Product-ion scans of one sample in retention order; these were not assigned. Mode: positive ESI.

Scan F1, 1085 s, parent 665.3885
269.1156=5,
272.2992=6,
295.2085=4,
310.0939=9,
326.1706=10,
327.1776=6,
336.0997=5,
338.1245=13,
339.1393=6,
347.0997=9,
348.1156=11,
349.1093=6,
350.1186=12,
351.1599=7,
373.2843=6,
403.1604=4,
467.2006=11,
551.4791=8,
595.3768=5,
647.2516=5,
663.2980=10,
665.3891=100

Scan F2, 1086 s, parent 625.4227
91.0488=5,
102.0889=25,
105.0687=3,
107.0855=3,
119.1098=6,
131.0854=2,
319.2373=6,
337.2507=8,
455.3640=7,
456.3687=2,
571.3856=5,
573.4039=100,
574.4044=33,
575.4074=3,
589.3951=4,
591.4137=78,
592.4182=27,
607.4064=4,
609.4248=46,
610.4286=16,
625.4163=9

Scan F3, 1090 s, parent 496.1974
110.0586=15,
268.0994=18,
269.1013=20,
293.1136=15,
311.1033=19,
312.1062=15,
338.1227=15,
348.1127=65,
349.1231=17,
350.1227=13,
365.3264=15,
379.1494=51,
380.1620=18,
409.3080=99,
410.3097=23,
427.3147=100,
428.3286=18,
445.3370=24,
446.3344=13,
457.3480=20,
458.3387=17,
496.2006=18

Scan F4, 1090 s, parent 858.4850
338.1703=13,
347.0955=12,
353.1691=11,
363.1370=10,
366.2038=18,
367.1848=30,
374.1819=10,
376.2368=13,
382.1755=10,
431.2677=16,
437.2313=13,
443.8650=11,
453.1761=10,
454.2031=14,
466.2475=12,
467.2153=18,
520.2586=14,
562.3276=13,
779.9225=10,
841.4813=100,
842.4724=43,
843.4569=22

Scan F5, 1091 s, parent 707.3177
102.0876=4,
296.1205=4,
338.1223=5,
339.1350=4,
345.1688=4,
348.1182=4,
348.3294=6,
365.3446=6,
366.3537=4,
467.2036=6,
483.3905=100,
484.3961=73,
485.3934=12,
487.3917=15,
501.4020=26,
502.4066=25,
503.3997=7,
505.4005=12,
686.4731=5,
687.4764=4,
705.2256=4,
705.4666=8

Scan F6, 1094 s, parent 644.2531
100.0750=34,
101.0744=25,
307.1229=73,
335.2255=21,
348.1156=21,
350.1286=30,
351.1322=45,
352.1412=17,
362.1279=23,
405.1292=21,
415.2570=30,
436.1730=17,
479.1991=30,
573.3877=22,
574.4189=18,
591.3986=32,
607.4020=22,
609.4329=25,
625.2966=17,
627.4406=42,
628.4332=40,
644.2520=100

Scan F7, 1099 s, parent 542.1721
107.0853=21,
110.0574=14,
120.0801=16,
269.0984=14,
273.2134=23,
289.1210=12,
311.1111=19,
333.1044=12,
345.2046=12,
355.2572=85,
356.2683=67,
357.2527=12,
365.1392=14,
385.3101=21,
427.1336=100,
428.1323=36,
455.1252=35,
505.4028=12,
508.3755=17,
540.2540=21,
540.3579=15,
542.1670=16

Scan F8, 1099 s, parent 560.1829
348.1092=3,
355.1238=8,
356.1246=3,
356.2653=4,
370.1314=6,
371.1436=10,
372.1270=3,
383.1170=3,
398.1290=11,
399.1360=17,
400.1350=4,
426.1308=5,
427.1324=100,
428.1342=34,
429.1349=8,
455.1238=13,
456.1289=4,
500.1580=4,
514.1683=3,
526.3090=2,
542.1682=9,
543.1825=3

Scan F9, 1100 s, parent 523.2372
268.0983=10,
293.1191=5,
295.1129=5,
307.1342=6,
319.1242=18,
320.1308=7,
321.1278=5,
338.1254=7,
348.1147=100,
349.1171=21,
350.1193=6,
351.1505=11,
352.1490=13,
355.2591=9,
362.1263=30,
363.1256=7,
394.1529=26,
395.1577=8,
404.1359=10,
436.1626=22,
437.1671=8,
523.2326=62

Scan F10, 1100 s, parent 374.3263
105.0704=13,
107.0780=7,
123.1097=8,
255.2426=30,
256.2321=9,
274.1201=7,
293.2038=6,
301.2256=12,
302.2046=7,
310.1543=6,
319.2177=19,
338.2349=7,
341.1070=6,
343.0876=17,
350.9104=8,
354.2411=7,
355.2572=12,
356.1455=11,
357.2252=6,
372.1615=9,
372.2853=9,
374.3278=100

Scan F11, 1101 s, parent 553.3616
105.0684=1,
109.1013=1,
115.0804=1,
297.1570=2,
315.0633=1,
321.1149=1,
327.2008=1,
351.1369=1,
353.2467=1,
355.2589=9,
423.2612=1,
427.2572=26,
428.2581=6,
429.2780=1,
503.3038=2,
534.2255=1,
535.2176=1,
535.3708=1,
537.3743=1,
550.2942=1,
551.3776=3,
553.3607=100

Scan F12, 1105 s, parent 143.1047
96.0044=24,
112.0189=60,
113.0295=100,
126.0466=8,
126.1275=20

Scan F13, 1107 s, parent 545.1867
269.1073=9,
270.1075=2,
295.1201=5,
296.1244=2,
306.1140=5,
307.1170=2,
319.1264=1,
320.1178=1,
336.1527=3,
338.1248=7,
339.1261=2,
348.1138=56,
349.1151=15,
350.1205=4,
351.1451=4,
361.1176=1,
362.1253=2,
379.1519=6,
380.1544=2,
394.1570=2,
457.1306=3,
545.1849=100

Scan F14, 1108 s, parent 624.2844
269.1005=7,
310.0960=13,
312.1130=13,
317.1351=10,
319.1248=7,
338.1299=32,
348.1128=100,
349.1166=43,
350.1229=10,
351.1463=14,
352.1450=7,
362.1288=21,
363.1319=7,
404.1274=7,
436.1636=17,
437.1702=10,
476.2639=10,
573.4029=42,
591.4111=30,
609.4173=24,
610.4233=7,
624.2895=7

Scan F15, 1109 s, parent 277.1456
67.9025=11,
91.0357=20,
92.0532=7,
104.0489=17,
105.0640=59,
115.0318=28,
120.9359=7,
121.0296=100,
121.1269=8,
130.0601=22,
140.0480=35,
141.0444=29,
149.0245=21,
150.0236=30,
161.0657=23,
167.0571=31,
250.0153=27,
259.1587=23,
260.1209=21,
261.9322=7,
269.0107=10,
275.1280=23

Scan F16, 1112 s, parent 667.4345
98.9806=17,
269.1131=18,
295.1348=17,
311.1031=29,
312.1125=17,
323.1719=15,
338.1250=20,
340.0987=17,
348.1168=22,
349.1149=25,
350.1111=22,
351.1504=19,
352.1369=17,
362.1222=32,
467.2130=70,
531.3806=58,
532.3763=21,
605.3446=26,
631.4601=16,
649.4131=28,
650.3759=33,
667.4431=100

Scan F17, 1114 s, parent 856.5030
314.2391=48,
324.1056=55,
340.2087=86,
352.1657=64,
367.1646=68,
379.1491=69,
416.1239=49,
419.1465=50,
424.2776=48,
434.2788=52,
439.2820=64,
443.2331=54,
451.3126=66,
452.1674=62,
468.2371=59,
496.2386=69,
504.2060=68,
513.2338=57,
532.2484=62,
533.2535=100,
610.1348=50,
613.4308=79

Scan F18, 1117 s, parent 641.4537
105.0689=43,
118.0884=37,
297.1032=34,
306.0881=48,
311.1234=42,
316.1061=33,
317.1313=42,
319.1132=40,
348.1082=91,
351.1405=33,
354.1155=83,
359.1944=39,
379.1503=38,
383.1471=34,
395.2836=36,
437.1713=41,
589.3892=51,
605.3709=43,
621.4194=78,
624.3996=35,
627.4483=38,
639.4038=100

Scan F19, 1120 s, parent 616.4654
102.0879=12,
109.0654=10,
293.2147=9,
295.1995=8,
309.2347=15,
335.2332=12,
349.2505=25,
350.1151=13,
351.1478=10,
353.2512=8,
373.2718=8,
467.1887=8,
471.3499=16,
489.3760=18,
541.3969=15,
583.4265=18,
599.4441=62,
600.4566=28,
601.4573=100,
602.4660=34,
613.4590=14,
614.4242=22

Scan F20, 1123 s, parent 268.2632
97.0543=14,
98.9836=12,
99.0423=13,
105.0663=20,
107.0415=32,
109.1103=18,
110.0578=12,
111.1224=5,
112.0804=18,
117.0630=14,
132.0869=11,
176.0135=11,
265.9217=2,
266.1310=19,
268.2595=100

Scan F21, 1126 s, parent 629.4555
95.0810=1,
102.0914=2,
105.0655=1,
307.1746=1,
311.1107=1,
313.1143=1,
320.2351=1,
351.1465=1,
357.2375=1,
361.2384=2,
456.3227=1,
467.2028=1,
572.3896=2,
573.4081=5,
591.4152=5,
592.4125=4,
609.4022=3,
610.4331=2,
611.4105=2,
626.4348=1,
627.4338=5,
629.4478=100

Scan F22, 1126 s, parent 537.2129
268.0965=6,
269.1014=9,
295.1296=4,
306.1129=14,
311.1031=3,
319.1241=5,
320.1086=4,
321.1263=3,
338.1295=5,
348.1139=69,
349.1142=16,
350.1269=7,
351.1379=8,
362.1339=11,
363.1255=3,
379.1591=6,
394.1525=10,
395.1612=3,
404.1394=4,
436.1707=4,
535.3633=5,
537.2140=100

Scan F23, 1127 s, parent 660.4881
307.1904=26,
310.0990=43,
326.1195=27,
334.0775=29,
338.1173=36,
348.1175=74,
349.1107=34,
349.2642=35,
350.1266=80,
351.1401=57,
362.1227=27,
375.2092=34,
377.2245=28,
379.2352=30,
452.1730=32,
453.1873=29,
468.2219=38,
643.4712=100,
644.4542=57,
657.4536=32,
658.4510=46,
660.4881=100

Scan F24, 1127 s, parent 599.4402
107.0819=56,
146.1002=38,
271.1030=47,
291.2125=44,
303.2492=39,
324.0714=54,
326.0858=65,
351.1315=46,
355.2648=46,
367.2594=51,
378.1240=51,
389.1881=39,
394.1536=42,
439.2995=42,
443.7825=39,
464.1779=59,
465.1691=41,
467.2114=43,
561.4132=49,
581.3142=42,
597.2314=52,
597.3530=100

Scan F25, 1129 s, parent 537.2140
268.0959=4,
295.1174=6,
306.1140=9,
307.1117=4,
319.1223=9,
320.1147=4,
324.0953=5,
338.1333=7,
348.1108=79,
349.1179=15,
350.1261=6,
351.1519=15,
352.1579=5,
355.2516=4,
362.1261=10,
394.1478=10,
395.1708=4,
404.1297=4,
436.1620=5,
499.3793=5,
535.3578=12,
537.2133=100

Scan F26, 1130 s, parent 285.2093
91.0574=31,
93.0670=50,
100.0762=23,
102.0834=17,
103.0550=28,
105.0822=23,
107.0825=100,
109.1204=35,
114.0209=14,
115.0550=29,
117.0655=41,
118.0543=17,
125.1288=29,
143.0837=33,
251.1973=26,
257.2156=43,
267.1185=23,
267.1863=26,
268.1963=29,
270.2251=21,
274.3305=13,
285.2088=34

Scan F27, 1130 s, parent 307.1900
93.0612=72,
100.0734=60,
103.0615=79,
104.9107=54,
105.0673=96,
108.1014=76,
117.0553=66,
119.0983=67,
123.0415=66,
128.0712=76,
129.0678=55,
135.1208=52,
145.1379=61,
155.0500=70,
249.0408=67,
254.1492=51,
262.2047=63,
279.1661=49,
288.1818=61,
292.2318=66,
305.0481=63,
305.2956=100

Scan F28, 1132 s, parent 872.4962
320.1786=7,
321.1792=5,
337.2500=5,
338.1762=10,
339.2003=13,
348.1051=8,
361.1060=5,
366.1762=13,
367.1898=12,
383.1844=5,
419.2596=5,
423.2682=7,
447.2289=9,
448.2345=6,
465.2404=7,
466.2551=14,
827.5003=7,
854.4716=8,
855.4808=100,
856.4819=80,
856.8021=8,
857.4837=22

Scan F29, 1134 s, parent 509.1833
107.0793=3,
282.0780=4,
291.0875=3,
293.1107=3,
305.1040=10,
324.0789=6,
333.1028=5,
337.1087=4,
362.0919=100,
363.0975=17,
364.1026=6,
365.1277=12,
376.1084=35,
377.1078=9,
408.1313=34,
409.1340=9,
418.1154=15,
419.1140=3,
450.1433=7,
451.1417=3,
471.3533=3,
509.1852=7

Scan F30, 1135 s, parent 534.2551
95.0468=12,
111.0431=17,
155.0750=16,
327.1446=11,
345.1480=18,
355.2587=16,
356.2604=10,
375.2628=48,
387.2485=9,
389.2721=32,
405.2715=14,
406.2697=10,
431.1738=10,
465.2962=12,
481.3731=13,
497.3808=10,
499.3886=100,
500.3910=31,
517.3921=35,
531.1567=14,
532.1736=38,
532.3190=17

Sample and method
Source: Streptomyces fradiae
Instrument: micrOTOF-Q II
Run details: extract: ethyl acetate; medium: A1 liquid medium; method: C18 reverse phase, ESI positive, micrOTOF-Q II; insecticidal activity class: A; material: bacterial culture extract
Dataset: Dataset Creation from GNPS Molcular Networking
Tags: Marine, Bacteria
